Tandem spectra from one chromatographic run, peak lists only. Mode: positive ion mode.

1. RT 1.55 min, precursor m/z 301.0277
- abundant (30-100%): 186.0937; 221.0639; 185.0872
- less abundant (5-30%): 108.0729; 223.0599; 107.0652; 204.0355; 187.0981; 219.0488; 222.0655; 170.0738; 169.0667

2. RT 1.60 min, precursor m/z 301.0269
- abundant (30-100%): 186.0944; 221.0623; 185.0853
- less abundant (5-30%): 108.0726; 219.0494; 204.0377; 223.0621; 107.0653; 222.0686; 187.0932; 159.0846; 109.0778

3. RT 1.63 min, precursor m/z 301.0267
- abundant (30-100%): 186.0936; 221.0625; 185.0856
- less abundant (5-30%): 223.0584; 108.0728; 187.0966; 204.0364; 169.0692
- low abundance (0-5%): 107.0641; 219.0488

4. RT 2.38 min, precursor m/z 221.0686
- abundant (30-100%): 186.0945; 185.0860; 108.0737; 107.0654
- less abundant (5-30%): 187.0962; 170.0766; 159.0833; 169.0676
- low abundance (0-5%): 81.0635; 168.0594

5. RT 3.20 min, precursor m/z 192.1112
- abundant (30-100%): 150.0959; 134.0649; 149.0879; 135.0495; 108.0861; 107.0781
- less abundant (5-30%): 107.0553; 106.0704; 181.0783; 132.0876

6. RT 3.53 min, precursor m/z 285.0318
- abundant (30-100%): 108.0497; 156.0164; 92.0553
- less abundant (5-30%): 130.0220; 110.0651; 109.0531
- low abundance (0-5%): 120.0608; 93.0586

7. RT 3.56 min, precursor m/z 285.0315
- abundant (30-100%): 108.0495; 156.0162; 92.0550
- less abundant (5-30%): 130.0219; 110.0648; 109.0526
- low abundance (0-5%): 157.0178; 120.0602

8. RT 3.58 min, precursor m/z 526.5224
- abundant (30-100%): 149.0193

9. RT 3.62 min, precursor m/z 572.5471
- abundant (30-100%): 569.3154; 570.3198
- less abundant (5-30%): 526.5090; 149.0145
- low abundance (0-5%): 131.0032; 112.9979

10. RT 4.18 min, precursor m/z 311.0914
- abundant (30-100%): 156.0813; 156.0165
- less abundant (5-30%): 108.0496; 92.0553; 245.1070; 154.0659; 218.0264; 155.0745; 157.0861; 173.0631; 230.0833

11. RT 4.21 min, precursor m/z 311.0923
- abundant (30-100%): 156.0814; 156.0161; 108.0495
- less abundant (5-30%): 92.0549; 245.1071; 154.0659; 155.0731; 218.0269; 173.0626; 157.0842
- low abundance (0-5%): 141.0578

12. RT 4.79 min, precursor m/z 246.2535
- abundant (30-100%): 228.2350; 88.0823; 106.0908; 70.0713
- less abundant (5-30%): 184.2134; 102.0987; 202.2204

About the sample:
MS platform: impact
Run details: run type: blank; method: LC-MS C18 positive ESI, maXis Impact
